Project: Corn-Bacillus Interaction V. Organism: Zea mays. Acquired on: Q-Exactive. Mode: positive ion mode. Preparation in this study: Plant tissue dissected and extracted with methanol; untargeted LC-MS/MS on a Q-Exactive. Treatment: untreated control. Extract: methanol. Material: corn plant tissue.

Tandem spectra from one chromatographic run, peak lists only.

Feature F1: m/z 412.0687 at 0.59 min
Mass | 412.0639 | 386.0397 | 219.0176 | 237.0281 | 384.0668 | 366.0327 | 318.0109 | 234.9937 | 221.9886 | 98.9764 | 275.9999 | 396.0653 | 239.9988 | 251.0926 | 263.9985 | 294.0080 | 241.9999 | 284.0101 | 208.0622 | 260.0102 | 158.9754 | 267.9933 | 301.1430 | 201.0092 | 203.0546 | 150.0573 | 177.0091 | 306.0055 | 352.2308 | 368.0314 | 282.0082 | 216.9814 | 128.9877 | 296.0080 | 116.9872 | 224.0031
abundance | 100 | 73 | 53 | 49 | 30 | 27 | 26 | 23 | 22 | 22 | 21 | 20 | 19 | 18 | 17 | 16 | 10 | 10 | 10 | 8 | 8 | 8 | 8 | 7 | 7 | 7 | 7 | 7 | 7 | 6 | 6 | 6 | 6 | 6 | 6 | 6

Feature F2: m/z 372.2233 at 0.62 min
Mass | 166.0500 | 138.0550 | 110.0601 | 165.1122 | 127.0391 | 194.0449 | 139.0389 | 122.0600 | 123.0441 | 103.0755 | 85.0285 | 86.0972 | 97.0294
abundance | 100 | 44 | 12 | 9 | 7 | 5 | 4 | 4 | 3 | 3 | 3 | 2 | 2

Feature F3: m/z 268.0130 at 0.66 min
Mass | 263.0072 | 173.0122 | 244.9968 | 219.0178 | 130.9818 | 180.0114 | 186.9914 | 201.0102 | 155.0037 | 205.0052 | 164.0168 | 196.9925 | 237.0281 | 116.9674 | 175.0283 | 182.9992 | 136.0636 | 158.9989 | 250.9708 | 168.9834 | 182.0274 | 264.0103 | 191.0255 | 84.9599 | 226.9866 | 224.9909 | 161.0143 | 133.0538 | 88.9920 | 123.0456 | 89.0242 | 157.0193 | 181.0633 | 248.9960 | 262.9818 | 174.0179
abundance | 100 | 68 | 67 | 57 | 54 | 47 | 46 | 37 | 35 | 25 | 23 | 18 | 17 | 17 | 16 | 16 | 14 | 14 | 13 | 11 | 11 | 11 | 10 | 10 | 9 | 8 | 8 | 8 | 8 | 7 | 7 | 7 | 7 | 6 | 6 | 6

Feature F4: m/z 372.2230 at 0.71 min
Mass | 166.0500 | 138.0551 | 110.0600 | 165.1122 | 163.0778 | 194.0475 | 127.0406 | 86.0974 | 122.0613 | 172.1098 | 195.1041 | 107.0502 | 161.1302
abundance | 100 | 41 | 10 | 10 | 6 | 6 | 5 | 5 | 5 | 2 | 2 | 2 | 2

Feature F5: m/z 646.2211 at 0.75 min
Mass | 303.1309 | 244.0620 | 304.1392 | 100.0765 | 166.0514 | 429.7832 | 148.8206
abundance | 100 | 20 | 20 | 11 | 4 | 3 | 3

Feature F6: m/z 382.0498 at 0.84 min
Mass | 185.0422 | 207.0288 | 231.0506 | 203.0552 | 237.0314 | 219.0202 | 263.0948 | 212.0256 | 139.0402 | 203.0717 | 300.0322 | 323.0908 | 259.0624 | 85.0292 | 216.1421
abundance | 100 | 68 | 36 | 28 | 13 | 11 | 10 | 10 | 8 | 8 | 8 | 7 | 7 | 6 | 6

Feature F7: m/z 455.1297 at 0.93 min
Mass | 138.0550 | 166.0499 | 263.0911 | 291.0856 | 208.0639 | 110.0612 | 152.0724 | 140.0708 | 258.0805 | 234.9929 | 196.0630 | 244.0642 | 203.0732 | 317.0812 | 304.0835 | 111.0449 | 230.0846 | 277.9776 | 332.0807 | 139.0404 | 290.1067 | 178.0518 | 220.0762 | 292.0943 | 299.0680 | 333.0846 | 216.9824 | 324.0533 | 286.0728 | 259.0613 | 96.0452 | 204.0793 | 336.8939
abundance | 100 | 76 | 39 | 31 | 23 | 18 | 17 | 17 | 15 | 14 | 14 | 9 | 9 | 8 | 7 | 7 | 7 | 7 | 6 | 6 | 6 | 6 | 5 | 5 | 5 | 5 | 5 | 5 | 4 | 4 | 4 | 4 | 4

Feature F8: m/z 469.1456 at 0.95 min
Mass | 138.0550 | 166.0500 | 140.0681 | 196.0604 | 258.0754 | 238.0708 | 203.0702 | 110.0600 | 224.0558 | 152.0706 | 290.1021 | 230.0819 | 208.0605 | 271.0750 | 304.0862 | 378.1251 | 327.0666 | 276.0905 | 259.0638 | 299.0704 | 346.0986 | 359.0950 | 139.0411 | 167.0556 | 387.0893 | 75.0449 | 168.0676 | 175.0777 | 136.0405 | 331.0966 | 240.0898 | 291.0887 | 286.0725 | 182.0825 | 313.0865 | 263.0940
abundance | 100 | 74 | 56 | 42 | 34 | 24 | 23 | 21 | 20 | 17 | 15 | 14 | 13 | 12 | 12 | 11 | 11 | 10 | 10 | 10 | 9 | 9 | 9 | 9 | 8 | 8 | 8 | 8 | 7 | 7 | 7 | 7 | 7 | 6 | 4 | 4

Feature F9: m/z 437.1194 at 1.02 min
Mass | 166.0500 | 138.0568 | 149.0252 | 110.0611 | 349.2651 | 401.2601 | 139.0402 | 167.0547 | 111.0449 | 152.0725 | 276.0892 | 318.0283 | 390.0175 | 140.0704 | 87.1112 | 167.0381
abundance | 100 | 49 | 30 | 22 | 10 | 10 | 9 | 9 | 8 | 7 | 7 | 7 | 6 | 6 | 5 | 5

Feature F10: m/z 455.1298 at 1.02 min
Mass | 138.0550 | 166.0502 | 196.0632 | 110.0611 | 140.0691 | 263.0929 | 208.0634 | 294.0984 | 203.0722 | 178.0518 | 171.0670 | 139.0405 | 167.0553 | 332.0815 | 295.9896 | 111.0449 | 152.0721 | 115.0988 | 121.8947
abundance | 100 | 67 | 25 | 23 | 16 | 11 | 9 | 9 | 8 | 8 | 7 | 7 | 7 | 7 | 7 | 6 | 6 | 5 | 5

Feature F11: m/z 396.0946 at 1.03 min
Mass | 396.0909 | 234.0377 | 368.0731 | 138.0565 | 219.0216 | 231.0508 | 185.0444 | 350.0560 | 237.0312 | 139.0401 | 203.0724 | 166.0528 | 258.0785 | 239.0437 | 259.0621 | 263.0967 | 134.0811 | 144.0303 | 224.0252 | 172.1515 | 293.9306 | 337.7633 | 98.9869 | 121.9186
abundance | 100 | 16 | 12 | 9 | 9 | 9 | 8 | 6 | 5 | 4 | 3 | 3 | 3 | 3 | 3 | 2 | 2 | 2 | 2 | 2 | 2 | 2 | 2 | 2

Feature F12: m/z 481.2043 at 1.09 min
Mass | 319.1511 | 277.1289 | 302.1292 | 140.0682 | 481.2023 | 320.1536 | 278.1369 | 259.1231 | 138.0560 | 238.0736 | 196.0619 | 224.0590 | 258.0793 | 351.0374 | 301.1459 | 299.0691 | 152.0714 | 278.1094 | 166.0529 | 184.0655 | 163.1745 | 131.9459
abundance | 100 | 57 | 28 | 25 | 20 | 19 | 13 | 12 | 5 | 4 | 4 | 4 | 3 | 3 | 3 | 3 | 3 | 3 | 2 | 2 | 2 | 2

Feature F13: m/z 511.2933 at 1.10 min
Mass | 140.0682 | 188.0706 | 493.2811 | 511.2910 | 205.1005 | 146.0620 | 494.2960 | 265.0881 | 155.1192 | 251.0733 | 375.2464 | 348.1319 | 144.0824 | 120.0583 | 138.1296
abundance | 100 | 94 | 51 | 32 | 22 | 17 | 16 | 8 | 7 | 6 | 5 | 4 | 3 | 3 | 3

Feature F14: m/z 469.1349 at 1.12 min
Mass | 140.0683 | 138.0551 | 166.0500 | 258.0761 | 141.0718 | 208.0606 | 110.0613 | 203.0732 | 290.1027 | 152.0727 | 230.0817 | 276.0912 | 346.0988 | 314.0650 | 139.0406 | 139.0602 | 328.0868
abundance | 100 | 22 | 16 | 8 | 6 | 6 | 5 | 4 | 4 | 4 | 4 | 3 | 3 | 3 | 2 | 2 | 2

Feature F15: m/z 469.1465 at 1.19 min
Mass | 140.0683 | 138.0551 | 166.0502 | 258.0760 | 208.0605 | 141.0717 | 152.0712 | 110.0602 | 290.1030 | 230.0812 | 203.0707 | 276.0881 | 346.0987 | 139.0602 | 175.0778 | 216.0690 | 314.0705 | 167.0557 | 259.0850 | 139.0406 | 328.0869 | 286.0747
abundance | 100 | 33 | 19 | 12 | 8 | 6 | 6 | 6 | 6 | 4 | 4 | 4 | 4 | 3 | 3 | 3 | 3 | 2 | 2 | 2 | 2 | 2

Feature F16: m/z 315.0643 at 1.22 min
Mass | 226.0171 | 170.0271 | 180.0292 | 124.0394 | 109.0523 | 153.0005 | 227.0204 | 169.0192 | 208.0063 | 315.0644 | 125.0070 | 142.0328 | 225.9961 | 120.0126 | 152.0361 | 228.0172 | 232.9318 | 180.0144 | 152.0175
abundance | 100 | 21 | 17 | 17 | 16 | 13 | 12 | 10 | 6 | 6 | 6 | 5 | 5 | 4 | 4 | 4 | 3 | 3 | 2

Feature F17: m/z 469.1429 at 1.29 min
Mass | 138.0550 | 166.0500 | 140.0682 | 208.0603 | 258.0763 | 110.0613 | 276.0912 | 317.0830 | 332.0834 | 230.0848 | 314.0717 | 203.0732 | 290.1075 | 152.0724 | 196.0622 | 139.0596 | 111.0448 | 303.1017 | 313.0852 | 167.0549 | 285.0916 | 216.0675 | 140.0356 | 244.0639 | 318.0998 | 359.0915 | 146.0611 | 331.0957 | 387.0892 | 243.0794 | 419.1121 | 275.1058 | 327.0655 | 289.8688 | 284.7536 | 304.0848
abundance | 100 | 68 | 47 | 30 | 20 | 14 | 12 | 11 | 10 | 9 | 9 | 9 | 9 | 9 | 7 | 5 | 5 | 5 | 4 | 4 | 4 | 4 | 4 | 4 | 4 | 4 | 4 | 3 | 3 | 3 | 3 | 3 | 3 | 3 | 3 | 3

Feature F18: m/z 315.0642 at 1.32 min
Mass | 226.0171 | 216.1233 | 170.0273 | 180.0291 | 124.0395 | 109.0523 | 227.0200 | 153.0026 | 176.0918 | 169.0216 | 225.9964 | 125.0060 | 208.0064 | 159.0673 | 142.0343 | 232.9324 | 120.0128 | 152.0366 | 102.0921 | 180.0146
abundance | 100 | 34 | 21 | 19 | 17 | 13 | 12 | 9 | 7 | 6 | 6 | 6 | 6 | 5 | 4 | 4 | 4 | 4 | 3 | 3

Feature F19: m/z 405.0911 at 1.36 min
Mass | 405.0913 | 210.0431 | 196.0442 | 182.0473 | 210.0243 | 138.0568 | 166.0524 | 251.9952 | 181.0514 | 85.0293 | 83.8859
abundance | 100 | 33 | 22 | 11 | 10 | 9 | 9 | 8 | 8 | 5 | 5

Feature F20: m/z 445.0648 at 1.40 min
Mass | 208.0606 | 219.0213 | 237.0326 | 399.0697 | 273.0331 | 209.0673 | 417.0761 | 291.0436 | 98.9763 | 351.0456 | 282.0631 | 376.1050 | 116.9868 | 161.0131 | 140.0694 | 143.0022 | 85.0292 | 315.0418 | 412.1675 | 143.1197 | 152.0712 | 220.0220 | 171.0120 | 84.9608 | 180.0668 | 235.1514
abundance | 100 | 36 | 25 | 21 | 21 | 19 | 18 | 18 | 15 | 7 | 6 | 6 | 5 | 5 | 5 | 5 | 5 | 5 | 4 | 4 | 4 | 4 | 4 | 4 | 4 | 4

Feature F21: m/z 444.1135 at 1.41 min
Mass | 208.0605 | 219.0176 | 237.0281 | 209.0666 | 291.0436 | 399.0658 | 282.0645 | 273.0321 | 98.9764 | 180.0662 | 417.0752 | 376.1066 | 116.9869 | 351.0462 | 161.0133 | 247.0137 | 190.0520 | 85.0290 | 146.9983 | 245.0662
abundance | 100 | 14 | 12 | 11 | 10 | 9 | 9 | 9 | 8 | 4 | 4 | 4 | 3 | 3 | 3 | 2 | 2 | 2 | 2 | 2

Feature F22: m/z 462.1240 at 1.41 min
Mass | 208.0644 | 282.0663 | 209.0677 | 208.0432 | 180.0686 | 283.0683 | 85.0294 | 193.0399
abundance | 100 | 26 | 14 | 8 | 5 | 3 | 2 | 2

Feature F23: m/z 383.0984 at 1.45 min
Mass | 323.0876 | 185.0423 | 221.0453 | 306.0657 | 177.0573 | 140.0700 | 168.0681 | 338.0933 | 138.0568 | 220.0605 | 324.0953 | 228.0890 | 166.0525 | 141.0355 | 167.0590 | 146.0426 | 166.0669
abundance | 100 | 81 | 47 | 46 | 39 | 37 | 35 | 34 | 32 | 14 | 10 | 9 | 9 | 8 | 8 | 7 | 7

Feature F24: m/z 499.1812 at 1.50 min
Mass | 499.1781 | 140.0682 | 189.0343 | 271.0808 | 250.0830 | 141.0730 | 251.0907 | 239.1792 | 127.0868
abundance | 100 | 79 | 6 | 5 | 4 | 3 | 3 | 3 | 2

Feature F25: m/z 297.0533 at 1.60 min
Mass | 210.0221 | 234.1127 | 232.9280 | 250.9387 | 177.0547 | 182.0300 | 211.0250 | 235.1159 | 84.9598 | 204.9361 | 149.0491 | 270.0324 | 176.9407 | 158.9300 | 222.9478 | 178.0602 | 225.0752 | 214.9206 | 186.9247 | 252.0207 | 136.0635 | 122.0615 | 87.0449 | 145.0294 | 177.0927 | 228.9158 | 89.0605 | 224.0245 | 256.9131
abundance | 100 | 57 | 52 | 32 | 26 | 20 | 17 | 16 | 15 | 10 | 10 | 9 | 9 | 8 | 8 | 7 | 6 | 4 | 4 | 3 | 3 | 3 | 3 | 2 | 2 | 2 | 2 | 2 | 2

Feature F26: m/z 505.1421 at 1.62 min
Mass | 240.0326 | 345.0750 | 455.1064 | 505.1451 | 327.0638 | 240.0103 | 280.0793 | 160.0379 | 340.0823 | 367.0941 | 456.1166 | 140.0701 | 164.0360 | 148.0408 | 166.0514 | 145.0512 | 212.0410
abundance | 100 | 23 | 17 | 16 | 15 | 4 | 4 | 4 | 3 | 3 | 3 | 3 | 3 | 2 | 2 | 2 | 2

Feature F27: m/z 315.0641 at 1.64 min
Mass | 210.0220 | 86.0965 | 152.0358 | 232.9311 | 199.1833 | 297.0597 | 198.0253 | 250.9402 | 116.0717 | 182.0294 | 171.1514 | 238.0754 | 216.1258 | 211.0271 | 179.0724 | 84.9607 | 102.0918 | 226.0196 | 251.0517 | 147.0454 | 85.0289 | 88.0403 | 79.8958 | 97.8989 | 84.9989
abundance | 100 | 25 | 19 | 16 | 15 | 15 | 14 | 11 | 8 | 7 | 7 | 6 | 6 | 6 | 5 | 5 | 4 | 4 | 4 | 4 | 4 | 3 | 3 | 3 | 3

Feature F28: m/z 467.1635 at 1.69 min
Mass | 140.0682 | 138.0550 | 166.0500 | 141.0719 | 110.0614 | 258.0797
abundance | 100 | 25 | 16 | 6 | 4 | 3

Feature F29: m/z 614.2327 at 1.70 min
Mass | 350.0848 | 351.0878 | 287.1407 | 166.0500 | 188.0343 | 138.0561 | 185.0446
abundance | 100 | 21 | 10 | 10 | 6 | 3 | 2

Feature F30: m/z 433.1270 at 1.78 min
Mass | 254.0480 | 164.0166 | 190.0322 | 268.0814 | 124.0395 | 208.0428 | 166.0501 | 106.0289 | 255.0511 | 85.0285 | 433.1333 | 165.0220 | 415.1132 | 236.0414 | 250.0753 | 148.0414 | 133.0539 | 269.0880 | 127.0405 | 191.0384 | 97.0294 | 166.0143 | 81.0344 | 138.0560 | 239.0245
abundance | 100 | 96 | 28 | 26 | 24 | 18 | 15 | 14 | 14 | 11 | 8 | 7 | 6 | 6 | 5 | 5 | 5 | 5 | 4 | 4 | 4 | 4 | 3 | 3 | 2
